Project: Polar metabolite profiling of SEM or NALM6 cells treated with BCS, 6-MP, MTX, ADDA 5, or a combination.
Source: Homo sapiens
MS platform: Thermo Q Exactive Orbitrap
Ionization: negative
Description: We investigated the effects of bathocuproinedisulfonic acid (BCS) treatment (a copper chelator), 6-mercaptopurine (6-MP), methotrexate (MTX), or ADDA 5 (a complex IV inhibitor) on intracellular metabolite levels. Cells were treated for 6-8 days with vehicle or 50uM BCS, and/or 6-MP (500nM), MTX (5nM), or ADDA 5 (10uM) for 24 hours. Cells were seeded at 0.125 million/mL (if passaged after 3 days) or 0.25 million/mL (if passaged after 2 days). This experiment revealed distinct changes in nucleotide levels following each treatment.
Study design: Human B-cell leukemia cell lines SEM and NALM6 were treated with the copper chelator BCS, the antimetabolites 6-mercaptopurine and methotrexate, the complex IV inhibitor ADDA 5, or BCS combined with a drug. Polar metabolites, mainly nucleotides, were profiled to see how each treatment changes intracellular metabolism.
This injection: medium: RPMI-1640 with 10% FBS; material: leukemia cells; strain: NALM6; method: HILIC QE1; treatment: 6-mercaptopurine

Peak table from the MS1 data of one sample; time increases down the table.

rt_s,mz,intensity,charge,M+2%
651,441.050,5.9e5,-,-
651,364.991,5.8e5,-,-
651,412.007,5.7e5,1,-
651,343.031,5.6e5,-,-
651,350.975,5.6e5,-,-
651,443.014,5.5e5,-,-
651,248.974,5.4e5,-,-
651,405.048,5.3e5,-,-
652,87.009,2.8e6,-,-
652,133.014,2.8e6,-,-
652,99.009,1.8e6,-,-
652,80.965,1.4e6,-,-
652,116.983,9.8e5,-,-
652,103.004,9.6e5,-,-
652,161.009,7.0e5,-,-
652,83.025,6.8e5,-,-
652,74.025,5.5e5,-,-
654,427.054,8.1e6,1,-
654,362.085,1.9e6,-,-
654,424.055,1.8e6,1,101
654,245.971,1.5e6,-,-
654,235.027,9.7e5,1,-
654,406.044,9.5e5,-,-
655,304.996,5.0e6,1,-
655,322.972,1.5e6,1,-
657,118.999,2.1e6,-,-
660,132.995,7.6e5,-,-
664,204.980,6.6e5,-,-
665,148.955,6.9e6,-,-
665,73.017,8.7e5,-,-
665,174.017,6.7e5,-,-
667,245.972,1.5e6,1,-
668,257.982,4.6e6,-,-
668,306.016,4.5e6,-,-
668,306.986,3.9e6,1,-
668,427.054,2.1e6,-,-
668,290.949,1.7e6,1,18
668,289.001,1.6e6,1,14
668,263.022,1.5e6,1,-
668,335.063,1.4e6,-,-
668,517.998,1.1e6,1,-
668,226.932,1.1e6,-,-
668,335.017,1.0e6,1,13
668,304.012,9.8e5,1,-
668,245.011,8.6e5,-,-
668,259.985,8.2e5,-,-
668,376.895,8.1e5,1,-
668,300.914,8.1e5,-,-
668,424.055,8.1e5,1,-
668,320.991,7.6e5,1,-
668,366.970,7.5e5,-,-
668,409.044,7.0e5,-,-
668,286.002,7.0e5,-,-
668,305.063,6.9e5,-,-
668,299.916,6.9e5,-,-
668,229.977,6.6e5,-,-
668,221.939,6.5e5,-,-
668,273.007,6.5e5,-,-
668,588.076,6.0e5,-,-
668,510.957,5.8e5,-,-
668,381.982,5.4e5,1,-
675,204.999,6.1e6,1,-
675,306.986,5.8e6,1,9
675,148.955,5.1e6,-,-
675,106.996,3.7e6,1,-
675,213.982,3.5e6,-,-
675,169.992,3.3e6,1,5
675,235.010,3.0e6,1,-
675,111.009,2.6e6,1,-
675,138.986,1.9e6,-,-
675,116.983,1.6e6,-,-
675,152.989,1.1e6,-,-
675,110.991,1.0e6,-,-
675,350.976,1.0e6,1,1
675,142.015,9.4e5,-,-
675,210.972,9.2e5,-,-
675,169.014,9.2e5,-,-
675,366.971,8.3e5,1,9
675,109.041,7.6e5,-,-
675,166.044,7.5e5,-,-
675,200.965,7.2e5,-,-
675,172.958,7.0e5,-,-
675,296.026,6.5e5,-,-
675,364.991,6.4e5,1,-
675,229.987,6.0e5,-,-
675,231.015,6.0e5,-,-
675,137.036,5.9e5,-,-
675,201.052,5.8e5,-,-
675,128.968,5.3e5,-,-
677,209.030,7.3e6,1,-
677,129.019,6.6e6,1,-
677,128.035,5.8e6,1,-
677,147.030,5.7e6,1,-
677,145.014,4.8e6,1,-
677,105.019,3.9e6,1,-
677,101.024,2.8e6,-,-
677,96.960,2.8e6,-,-
677,133.014,2.0e6,-,-
677,99.009,1.9e6,-,-
677,110.025,1.5e6,-,-
